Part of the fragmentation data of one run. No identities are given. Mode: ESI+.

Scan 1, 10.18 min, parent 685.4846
	429.2932; 53%
	389.2404; 67%
	325.2193; 84%
	305.8723; 100%
	267.1706; 52%
	247.8305; 58%
	233.1759; 66%
	175.1327; 92%
	157.1179; 78%
	117.0920; 72%

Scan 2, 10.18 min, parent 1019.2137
	1019.2117; 100%
	1017.7009; 71%
	1017.2286; 19%
	1017.1528; 5%
	1016.7413; 14%
	1016.2326; 30%
	1015.7020; 9%
	1015.2265; 8%
	621.4208; 5%
	87.0438; 6%

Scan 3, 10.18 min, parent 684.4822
	621.4137; 100%
	563.3754; 69%
	505.3413; 66%
	487.3343; 74%
	389.2541; 96%
	366.1430; 86%
	215.1504; 89%
	186.1245; 91%
	175.1304; 66%
	99.0790; 80%

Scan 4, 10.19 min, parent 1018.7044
	1018.7078; 100%
	1017.1680; 5%
	1016.7289; 19%
	1016.2224; 19%
	1015.7153; 16%
	1015.2227; 11%
	989.7023; 3%
	911.6201; 3%
	679.4643; 3%
	87.0441; 7%

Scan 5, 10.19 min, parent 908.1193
	908.1190; 100%
	906.1409; 15%
	905.6451; 27%
	905.1402; 20%
	904.1207; 10%
	903.6259; 13%
	885.6139; 12%
	885.1086; 8%
	884.6031; 16%
	863.5760; 10%

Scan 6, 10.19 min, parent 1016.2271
	1016.2320; 100%
	1013.7778; 22%
	995.6781; 20%
	995.1741; 26%
	994.6556; 28%
	931.1304; 23%
	737.4901; 34%
	679.4570; 32%
	447.2975; 20%
	87.0443; 32%

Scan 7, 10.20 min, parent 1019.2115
	1019.2083; 100%
	1017.6848; 57%
	1017.2320; 9%
	1016.7303; 17%
	1016.2307; 20%
	1015.7175; 11%
	1015.2229; 10%
	994.6776; 4%
	117.0908; 4%
	87.0438; 6%

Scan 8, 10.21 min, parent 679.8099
	677.4131; 21%
	677.1235; 28%
	676.7869; 14%
	631.4001; 6%
	366.1388; 24%
	365.1368; 100%
	338.1092; 12%
	337.1054; 38%
	273.1835; 6%
	87.0440; 7%

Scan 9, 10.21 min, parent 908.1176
	908.1208; 100%
	906.1497; 18%
	905.7374; 6%
	905.6467; 34%
	905.1411; 30%
	903.6412; 9%
	885.1193; 9%
	884.6198; 15%
	545.3695; 6%
	99.0770; 8%

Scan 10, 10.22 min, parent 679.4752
	677.4505; 16%
	677.4146; 19%
	677.1271; 19%
	676.7872; 6%
	366.1382; 21%
	365.1353; 100%
	338.1052; 10%
	337.1031; 48%
	233.1761; 8%
	117.0904; 7%

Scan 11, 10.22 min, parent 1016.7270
	1016.7358; 100%
	1015.2049; 77%
	995.1595; 19%
	994.6785; 19%
	853.5804; 24%
	795.5410; 26%
	679.4579; 19%
	175.1297; 18%
	117.0893; 19%
	87.0430; 57%

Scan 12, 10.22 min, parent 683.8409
	679.4647; 94%
	563.3713; 53%
	496.3303; 81%
	447.2937; 81%
	438.2941; 63%
	366.1404; 100%
	365.1399; 70%
	337.0999; 84%
	186.1241; 64%
	117.0927; 74%

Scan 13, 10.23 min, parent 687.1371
	687.1381; 100%
	685.4380; 15%
	679.4594; 4%
	305.8731; 3%
	267.1782; 3%
	215.1458; 3%
	175.1319; 3%
	117.0920; 5%
	99.0820; 3%
	87.0431; 4%

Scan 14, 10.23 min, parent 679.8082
	677.4569; 11%
	677.4069; 22%
	677.1201; 16%
	676.7883; 21%
	366.1397; 20%
	365.1356; 100%
	338.1107; 7%
	337.1036; 60%
	117.0900; 13%
	87.0427; 8%

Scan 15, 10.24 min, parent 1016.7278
	1016.7273; 100%
	1015.2081; 84%
	1014.2576; 23%
	1013.2306; 32%
	995.1823; 36%
	737.5050; 31%
	679.4613; 23%
	117.0904; 32%
	99.0802; 29%
	87.0427; 31%

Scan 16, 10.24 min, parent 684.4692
	679.4617; 100%
	563.3737; 48%
	506.3398; 49%
	505.3352; 55%
	325.2167; 51%
	305.8692; 90%
	267.1808; 48%
	186.1239; 57%
	117.0911; 74%
	99.0802; 55%

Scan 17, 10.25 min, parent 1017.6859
	1017.6875; 100%
	1015.7094; 24%
	1015.2081; 24%
	995.1844; 14%
	994.6812; 8%
	795.5322; 5%
	621.4199; 5%
	175.1296; 5%
	117.0936; 5%
	87.0434; 13%

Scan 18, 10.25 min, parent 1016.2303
	1016.2267; 100%
	1014.2480; 32%
	995.6797; 26%
	995.1802; 44%
	994.6865; 32%
	795.5474; 23%
	680.4709; 21%
	679.4552; 24%
	117.0903; 23%
	87.0436; 58%

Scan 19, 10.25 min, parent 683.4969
	679.4609; 75%
	505.3331; 55%
	366.1399; 100%
	365.1360; 58%
	337.1045; 68%
	267.1773; 71%
	233.1724; 59%
	117.0907; 100%
	99.0800; 61%
	87.0446; 90%

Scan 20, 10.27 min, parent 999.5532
	996.1644; 1%
	864.5309; 1%
	687.4283; 2%
	686.4390; 8%
	685.4380; 17%
	341.2306; 2%
	339.1149; 2%
	339.0629; 1%
	338.1086; 22%
	337.1044; 100%

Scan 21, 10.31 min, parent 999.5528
	999.5621; 2%
	687.4456; 2%
	686.4385; 9%
	685.4316; 14%
	339.1057; 2%
	338.1078; 15%
	337.1046; 100%
	337.0321; 1%

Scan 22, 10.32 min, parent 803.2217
	803.2187; 100%
	801.5613; 17%
	801.2303; 14%
	800.8945; 11%
	800.5522; 7%
	799.5881; 4%
	799.5419; 4%
	325.2190; 4%
	233.1747; 7%
	157.1213; 5%

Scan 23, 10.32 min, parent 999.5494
	686.4371; 7%
	685.4341; 13%
	339.1095; 2%
	338.1074; 16%
	338.0538; 1%
	337.1035; 100%

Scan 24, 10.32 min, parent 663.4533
	663.4603; 100%
	608.3905; 24%
	607.3950; 45%
	552.3303; 23%
	551.3281; 35%
	496.2674; 28%
	495.2651; 84%
	439.2029; 56%
	383.1394; 42%
	327.0802; 28%

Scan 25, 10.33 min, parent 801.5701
	801.5677; 100%
	795.5474; 33%
	783.5355; 22%
	737.5091; 26%
	679.4562; 26%
	554.8661; 21%
	505.3431; 27%
	496.3280; 32%
	101.0955; 26%
	87.0419; 31%

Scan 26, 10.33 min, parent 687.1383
	687.1398; 100%
	685.4371; 82%
	685.1523; 4%
	679.4642; 4%
	621.4191; 2%
	563.3736; 2%
	505.3379; 2%
	186.1234; 2%
	99.0790; 2%
	81.0317; 2%

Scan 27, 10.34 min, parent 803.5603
	803.5563; 100%
	801.9072; 24%
	801.5651; 35%
	801.2393; 18%
	800.8906; 16%
	800.5548; 13%
	505.3294; 6%
	233.1786; 5%
	200.1209; 5%
	87.0441; 10%

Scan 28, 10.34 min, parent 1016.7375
	1016.7390; 100%
	1015.2091; 36%
	795.5486; 18%
	737.5032; 22%
	679.4584; 20%
	621.4203; 16%
	563.3825; 19%
	447.2951; 19%
	117.0905; 16%
	87.0447; 22%

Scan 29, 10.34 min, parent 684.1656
	679.4641; 87%
	621.4262; 61%
	563.3809; 57%
	505.3348; 70%
	467.3093; 62%
	447.2911; 100%
	438.2865; 83%
	409.2670; 74%
	389.2486; 75%
	267.1794; 55%

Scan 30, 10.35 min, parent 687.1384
	687.1386; 100%
	685.4366; 61%
	685.1527; 3%
	679.4645; 3%
	563.3785; 3%
	447.2934; 3%
	438.2960; 2%
	233.1742; 2%
	186.1251; 2%
	117.0906; 3%

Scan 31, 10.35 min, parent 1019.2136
	1019.2130; 100%
	1017.6816; 12%
	1017.2382; 7%
	1016.7360; 10%
	1016.2352; 9%
	1015.7524; 2%
	1015.1971; 2%
	795.5428; 3%
	737.5080; 2%
	563.3810; 2%

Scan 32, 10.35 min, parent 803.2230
	803.2216; 100%
	801.5681; 20%
	801.2261; 21%
	800.5446; 9%
	563.3732; 5%
	496.3379; 4%
	438.2829; 6%
	409.2745; 5%
	371.2354; 4%
	117.0900; 6%

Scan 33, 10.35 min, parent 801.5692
	801.5635; 100%
	799.9245; 48%
	799.6327; 40%
	687.4778; 28%
	621.4225; 33%
	447.2975; 22%
	389.2496; 33%
	175.1309; 23%
	117.0908; 38%
	81.0309; 54%

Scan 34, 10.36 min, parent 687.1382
	687.1385; 100%
	685.4355; 50%
	685.1490; 5%
	679.4662; 3%
	438.2868; 2%
	305.8699; 2%
	267.1783; 2%
	186.1227; 3%
	117.0900; 2%
	99.0797; 2%

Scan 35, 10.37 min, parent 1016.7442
	1016.7365; 100%
	1015.1985; 32%
	995.1776; 20%
	911.6215; 24%
	795.5416; 38%
	737.4997; 31%
	621.4237; 28%
	389.2509; 18%
	117.0907; 19%
	87.0425; 30%

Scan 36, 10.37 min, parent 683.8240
	679.4642; 100%
	621.4205; 72%
	505.3350; 59%
	447.2940; 81%
	438.2896; 56%
	389.2524; 75%
	331.2093; 43%
	305.8733; 60%
	175.1323; 43%
	117.0900; 81%

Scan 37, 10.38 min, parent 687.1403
	687.1386; 100%
	685.4371; 44%
	685.1523; 4%
	679.4593; 3%
	438.2850; 3%
	305.8704; 3%
	267.1761; 2%
	247.8323; 2%
	186.1258; 2%
	117.0905; 2%

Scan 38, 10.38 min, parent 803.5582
	803.5556; 100%
	801.8965; 9%
	801.5741; 14%
	801.2389; 19%
	800.8922; 5%
	800.5480; 7%
	795.5534; 7%
	467.3093; 5%
	389.2563; 4%
	87.0446; 5%

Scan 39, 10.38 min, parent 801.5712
	801.5657; 100%
	799.6012; 30%
	799.4893; 26%
	795.5485; 36%
	737.5088; 34%
	612.4145; 28%
	563.3748; 26%
	554.8708; 30%
	496.3300; 34%
	117.0913; 34%

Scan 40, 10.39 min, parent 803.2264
	803.2224; 100%
	801.5687; 14%
	801.2353; 14%
	800.5633; 4%
	795.5433; 5%
	737.5050; 4%
	496.3365; 4%
	409.2670; 5%
	175.1346; 5%
	117.0912; 5%

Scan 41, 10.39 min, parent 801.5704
	801.5648; 100%
	795.5471; 69%
	737.4982; 72%
	612.4154; 39%
	447.2995; 42%
	409.2685; 55%
	244.1682; 43%
	233.1774; 40%
	117.0909; 61%
	99.0813; 39%

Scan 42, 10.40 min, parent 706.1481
	706.1459; 81%
	704.4882; 16%
	703.8278; 13%
	687.4644; 17%
	687.1357; 17%
	686.8027; 44%
	487.3274; 8%
	366.1372; 28%
	365.1350; 100%
	117.0903; 9%

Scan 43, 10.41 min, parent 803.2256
	803.2220; 100%
	801.5731; 12%
	801.2297; 8%
	795.5464; 5%
	737.5054; 4%
	525.3462; 4%
	389.2589; 4%
	157.1209; 4%
	117.0904; 5%
	87.0440; 4%

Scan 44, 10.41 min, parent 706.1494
	706.1473; 100%
	704.4828; 17%
	704.1520; 21%
	703.8233; 11%
	687.8070; 9%
	687.4778; 11%
	687.1414; 8%
	686.8076; 19%
	366.1387; 12%
	365.1358; 66%

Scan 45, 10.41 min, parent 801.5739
	801.5729; 100%
	795.5505; 39%
	737.4944; 30%
	679.4717; 36%
	564.3911; 29%
	496.3262; 36%
	157.1209; 38%
	117.0934; 30%
	99.0817; 29%
	87.0432; 43%

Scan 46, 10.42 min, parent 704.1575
	704.1488; 28%
	701.4805; 17%
	700.9781; 14%
	679.4609; 18%
	445.2707; 14%
	438.2911; 18%
	389.2515; 14%
	365.1374; 100%
	99.0797; 15%
	87.0430; 31%

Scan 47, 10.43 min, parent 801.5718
	801.5747; 100%
	737.5013; 44%
	670.4520; 22%
	554.3803; 22%
	505.3293; 26%
	389.2522; 37%
	313.1974; 26%
	233.1749; 21%
	117.0919; 23%
	99.0771; 22%

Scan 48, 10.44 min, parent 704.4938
	704.4949; 13%
	700.9734; 9%
	687.1400; 9%
	390.2530; 9%
	366.1407; 14%
	365.1347; 100%
	117.0919; 15%
	99.0788; 12%
	87.0438; 16%
	81.0312; 10%

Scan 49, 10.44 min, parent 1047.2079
	1047.2094; 100%
	1045.2480; 9%
	1044.7422; 12%
	1044.2269; 12%
	1043.7643; 4%
	1024.7003; 6%
	1024.1918; 8%
	1019.2171; 5%
	381.1296; 5%
	87.0423; 10%

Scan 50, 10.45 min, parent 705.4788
	705.4730; 100%
	703.8214; 16%
	687.1424; 6%
	366.1430; 7%
	365.1340; 60%
	273.1881; 6%
	175.1273; 7%
	117.0912; 9%
	99.0803; 7%
	87.0428; 11%

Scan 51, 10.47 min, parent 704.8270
	505.3371; 16%
	447.2983; 10%
	389.2531; 12%
	366.1432; 16%
	365.1363; 100%
	233.1737; 12%
	175.1326; 10%
	117.0890; 24%
	87.0444; 46%
	81.0304; 21%

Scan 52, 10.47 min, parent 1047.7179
	1047.7214; 100%
	1045.7339; 10%
	1045.2389; 8%
	1044.7299; 17%
	1044.2299; 14%
	1024.2085; 6%
	1023.7051; 6%
	795.5435; 4%
	145.0823; 4%
	87.0433; 8%

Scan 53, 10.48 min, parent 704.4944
	704.4883; 49%
	679.4493; 22%
	496.3309; 18%
	447.2951; 18%
	389.2496; 19%
	365.1371; 100%
	233.1762; 26%
	200.1222; 22%
	117.0921; 20%
	87.0444; 48%

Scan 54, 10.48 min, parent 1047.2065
	1047.2058; 100%
	1045.2336; 17%
	1044.7362; 10%
	1044.2233; 11%
	1024.2058; 6%
	1024.1263; 4%
	679.4608; 4%
	621.4126; 5%
	505.3342; 5%
	87.0416; 8%

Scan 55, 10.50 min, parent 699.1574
	696.8160; 61%
	696.4654; 70%
	696.1449; 100%
	679.4675; 51%
	560.5240; 62%
	559.5225; 58%
	438.2902; 52%
	331.2102; 49%
	175.1330; 56%
	117.0901; 97%

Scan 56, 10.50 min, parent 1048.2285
	1048.2297; 100%
	1046.7080; 74%
	1046.6022; 5%
	1046.2479; 8%
	1045.7612; 10%
	1045.2429; 23%
	1044.7278; 17%
	1044.2278; 17%
	1024.2053; 5%
	87.0445; 6%

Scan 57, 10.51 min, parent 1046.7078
	1046.7076; 100%
	1044.7297; 16%
	1044.2294; 20%
	1024.7096; 6%
	1024.2063; 4%
	1023.6996; 4%
	563.3737; 4%
	203.1262; 5%
	87.0446; 16%
	81.0323; 5%

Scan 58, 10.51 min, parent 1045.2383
	1045.2507; 100%
	1043.2429; 21%
	1042.2579; 20%
	1041.7576; 20%
	1027.7284; 25%
	1025.2107; 41%
	1024.2018; 25%
	1023.7051; 50%
	87.0450; 60%
	81.0293; 24%

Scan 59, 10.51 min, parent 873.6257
	871.7270; 13%
	871.6928; 13%
	871.6340; 15%
	871.5921; 16%
	870.6038; 22%
	870.0969; 9%
	560.5146; 44%
	559.5222; 100%
	87.0419; 16%
	81.0325; 10%

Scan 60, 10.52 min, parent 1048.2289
	1048.2300; 100%
	1046.7083; 71%
	1046.2700; 6%
	1045.7584; 15%
	1045.2506; 16%
	1044.7240; 15%
	1044.2319; 11%
	1024.1996; 4%
	505.3355; 2%
	87.0433; 6%

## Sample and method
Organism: Homo sapiens
Mass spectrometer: maXis
Material: feces
Dataset: Danone fermentation study
Repository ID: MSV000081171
